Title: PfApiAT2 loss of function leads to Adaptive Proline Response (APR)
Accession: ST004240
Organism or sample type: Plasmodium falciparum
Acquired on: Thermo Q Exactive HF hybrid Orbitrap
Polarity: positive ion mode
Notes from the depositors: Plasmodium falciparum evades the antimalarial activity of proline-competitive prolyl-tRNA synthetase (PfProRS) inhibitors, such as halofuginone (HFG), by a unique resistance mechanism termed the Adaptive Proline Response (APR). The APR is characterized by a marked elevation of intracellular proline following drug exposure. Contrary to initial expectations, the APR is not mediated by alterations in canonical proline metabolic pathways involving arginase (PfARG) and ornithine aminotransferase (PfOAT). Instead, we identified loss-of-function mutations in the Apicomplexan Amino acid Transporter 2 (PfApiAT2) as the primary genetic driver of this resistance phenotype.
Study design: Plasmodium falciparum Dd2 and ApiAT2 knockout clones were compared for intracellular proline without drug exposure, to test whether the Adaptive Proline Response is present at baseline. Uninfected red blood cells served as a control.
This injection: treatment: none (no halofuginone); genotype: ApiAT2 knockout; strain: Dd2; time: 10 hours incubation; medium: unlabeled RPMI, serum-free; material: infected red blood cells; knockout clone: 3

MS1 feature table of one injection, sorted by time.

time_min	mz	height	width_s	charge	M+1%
1.55	99.864	2.6e5	2	-	-
1.55	74.096	1.2e6	5	-	-
1.59	766.653	3.6e5	4	1	42
1.60	680.580	4.9e5	4	1	65
1.61	758.220	2.8e5	3	1	67
1.62	269.226	3.2e5	5	1	28
1.63	70.951	7.8e5	2	-	-
1.63	684.201	3.2e5	4	1	56
1.63	654.566	4.4e5	7	1	45
1.63	623.561	3.5e5	4	-	-
1.63	627.534	3.2e5	5	1	32
1.63	605.550	1.8e6	5	1	49
1.63	665.510	9.1e5	7	1	49
1.63	361.273	9.1e5	5	1	28
1.63	73.716	7.9e5	3	-	-
1.63	669.544	7.4e5	4	1	43
1.63	667.527	6.8e5	5	1	47
1.63	671.560	4.7e5	5	1	53
1.63	610.183	4.3e5	4	1	55
1.63	363.288	4.2e5	4	1	38
1.63	599.503	4.2e5	6	1	45
1.63	625.518	4.1e5	6	-	-
1.63	285.221	4.0e5	5	1	29
1.63	71.063	3.7e5	4	-	-
1.63	680.521	3.6e5	4	1	41
1.63	678.565	2.9e5	6	-	-
1.63	71.175	2.8e5	4	-	-
1.63	76.284	2.7e5	4	-	-
1.64	641.511	2.1e6	6	1	40
1.64	656.524	1.7e6	5	1	46
1.64	601.518	1.6e6	5	1	41
1.64	619.529	1.6e6	4	1	45
1.64	645.543	1.6e6	4	1	51
1.64	680.478	1.5e6	4	1	51
1.64	682.538	1.1e6	4	1	46
1.64	575.502	9.8e5	5	1	44
1.64	639.496	9.7e5	7	-	-
1.64	621.545	9.7e5	4	1	54
1.64	626.571	9.4e5	4	1	37
1.64	70.727	8.3e5	4	-	-
1.64	624.555	7.6e5	5	1	40
1.64	73.394	7.5e5	4	-	-
1.64	708.510	7.1e5	4	1	43
1.64	335.257	6.5e5	5	-	-
1.64	70.503	6.1e5	4	-	-
1.64	648.555	5.0e5	4	1	43
1.64	387.288	4.9e5	4	1	33
1.64	598.540	4.7e5	4	1	42
1.64	359.257	3.9e5	6	1	27
1.64	73.170	3.6e5	4	-	-
1.64	654.508	3.4e5	4	-	-
1.64	650.570	3.4e5	4	1	43
1.64	73.618	3.3e5	4	-	-
1.64	708.554	3.2e5	4	1	50
1.64	70.839	3.2e5	4	-	-
1.64	73.505	3.2e5	4	-	-
1.64	73.827	3.1e5	4	-	-
1.64	652.586	3.1e5	4	1	52
1.64	70.726	2.7e5	4	-	-
1.64	609.527	9.5e5	4	-	-
1.64	595.529	7.9e5	6	-	-
1.64	584.524	7.4e5	6	-	-
1.64	263.236	6.1e5	5	1	23
1.64	327.288	5.5e5	4	1	22
1.64	591.498	5.2e5	4	-	-
1.64	536.165	5.0e5	4	1	45
1.64	691.526	3.7e5	6	1	46
1.64	674.569	3.6e5	4	1	57
1.64	593.514	3.5e5	3	-	-
1.64	70.950	3.2e5	4	-	-
1.64	607.390	2.6e5	3	-	-
1.66	633.527	2.1e6	5	-	-
1.66	615.496	1.6e6	6	1	42
1.66	73.716	6.5e5	2	-	-
1.66	630.509	4.9e5	4	1	38
1.66	496.421	4.4e5	2	1	30
1.66	596.531	3.2e5	6	1	29
1.66	676.549	3.2e5	6	-	-
1.66	579.524	3.0e5	5	-	-
1.66	626.535	2.8e5	4	-	-
1.66	608.524	2.1e6	5	-	-
1.66	582.508	3.8e5	4	-	-
1.66	613.481	3.4e5	7	1	43
1.67	606.510	4.6e5	5	1	40
1.67	634.648	3.1e5	4	1	51
1.68	473.344	6.5e5	2	1	29
1.68	614.440	4.4e5	5	1	42
1.68	682.361	4.1e5	6	-	-
1.68	548.346	3.4e5	2	-	-
1.68	468.389	1.6e6	3	1	28
1.68	70.810	6.2e5	5	-	-
1.68	575.283	5.1e5	2	1	31
1.68	72.702	4.8e5	5	-	-
1.68	545.350	4.4e5	5	1	47
1.69	462.324	7.9e5	3	-	-
1.69	419.315	6.0e5	5	-	-
1.69	594.524	3.1e5	6	-	-
1.69	356.279	2.6e5	5	-	-
1.70	431.234	1.4e6	4	1	30
1.70	420.276	8.1e5	4	-	-
1.70	560.385	6.3e5	4	1	30
1.71	371.315	7.0e5	5	-	-
1.71	249.184	5.0e5	5	-	-
1.71	527.465	3.0e5	5	-	-
1.71	263.046	2.9e5	3	-	-
1.72	403.232	2.6e6	4	1	21
1.72	377.228	1.2e6	3	1	24
1.72	548.321	1.1e6	4	1	31
1.72	329.159	1.1e6	3	-	-
1.72	526.462	7.7e5	5	-	-
1.72	474.312	7.5e5	4	1	32
1.72	393.205	4.4e5	4	-	-
1.72	420.331	3.5e5	4	-	-
1.72	199.133	2.9e5	5	-	-
1.72	167.034	2.8e5	5	-	-
1.72	379.237	9.6e5	4	1	31
1.72	361.221	5.6e5	4	-	-
1.72	227.127	4.6e5	8	-	-
1.72	516.426	4.5e5	8	-	-
1.72	413.265	3.8e5	4	1	30
1.72	479.372	2.7e5	8	-	-
1.73	172.115	2.0e6	5	1	11
1.73	458.399	1.6e6	4	1	31
1.73	530.441	1.5e6	6	1	34
1.73	279.158	9.0e5	5	-	-
1.73	431.351	3.9e5	3	1	35
1.73	345.256	2.6e5	4	-	-
1.73	409.309	2.6e5	7	-	-
1.73	502.410	2.5e6	6	-	-
1.73	463.377	2.0e6	6	1	30
1.73	528.425	1.5e6	6	1	32
1.73	484.254	6.6e5	3	1	31
1.73	544.420	6.2e5	5	1	37
1.73	546.437	5.4e5	5	1	43
1.73	502.316	4.7e5	5	-	-
1.73	441.372	4.5e5	4	-	-
1.73	475.297	4.3e5	3	-	-
1.73	438.320	3.8e5	4	1	35
1.73	251.046	2.7e5	3	-	-
1.74	423.361	4.8e5	3	-	-
1.74	514.409	2.7e5	6	-	-
1.75	163.075	2.6e6	3	1	11
1.75	390.336	1.6e6	4	1	30
1.75	299.257	1.4e6	4	1	22
1.75	116.053	9.1e5	4	-	-
1.75	518.405	9.0e5	5	1	36
1.75	321.241	6.1e5	4	-	-
1.75	205.086	5.8e5	3	-	-
1.75	488.394	5.6e5	7	-	-
1.75	245.138	5.5e5	5	-	-
1.75	337.143	4.9e5	3	-	-
1.75	363.213	4.8e5	3	1	38
1.75	313.143	4.3e5	3	-	-
1.75	523.360	3.9e5	6	-	-
1.75	335.219	3.6e5	3	-	-
1.75	365.221	1.2e6	4	1	30
1.75	355.299	8.5e5	4	1	27
1.75	373.309	6.0e5	4	-	-
1.75	343.153	5.8e5	3	1	24
1.75	321.166	5.4e5	2	-	-
1.75	281.247	4.5e5	4	-	-
1.75	495.404	4.5e5	5	-	-
1.75	221.096	3.5e5	3	-	-
1.75	171.138	3.5e5	4	-	-
1.75	353.268	3.2e5	4	-	-
1.75	370.258	3.1e5	3	-	-
1.75	483.367	3.0e5	6	-	-
1.75	370.294	2.6e5	4	-	-
1.76	289.216	1.0e6	3	1	21
1.76	303.231	2.6e5	12	-	-
1.77	279.231	7.2e5	7	-	-
1.77	305.247	5.7e5	6	-	-
1.77	297.242	5.7e5	3	1	22
1.77	322.273	5.0e5	4	1	25
1.77	277.216	3.8e5	5	-	-
1.77	271.226	3.3e5	4	-	-
1.77	339.253	3.2e5	3	-	-
1.77	540.446	2.9e5	2	-	-
1.77	197.153	2.9e5	3	-	-
1.77	225.148	1.8e6	3	1	15
1.77	313.237	1.7e6	4	1	19
1.77	531.407	1.6e6	4	1	31
1.77	295.226	1.2e6	4	1	21
1.77	330.263	1.1e6	3	1	18
1.77	503.413	8.2e5	6	-	-
1.77	287.236	7.0e5	8	1	26
1.77	149.059	5.1e5	3	-	-
1.77	493.388	4.8e5	5	1	36
1.77	174.131	3.2e5	2	-	-
1.77	347.218	1.2e6	3	1	18
1.77	358.200	6.8e5	3	1	26
1.78	229.143	1.1e6	6	1	13
1.78	467.372	9.6e5	6	1	29
1.78	553.390	3.3e5	3	-	-
1.78	507.365	9.6e5	3	1	29
1.78	533.381	4.9e5	4	-	-
1.78	562.337	4.6e5	4	-	-
1.78	323.175	4.0e5	4	-	-
1.79	431.094	1.1e6	2	1	29
1.79	512.415	5.4e5	3	1	27
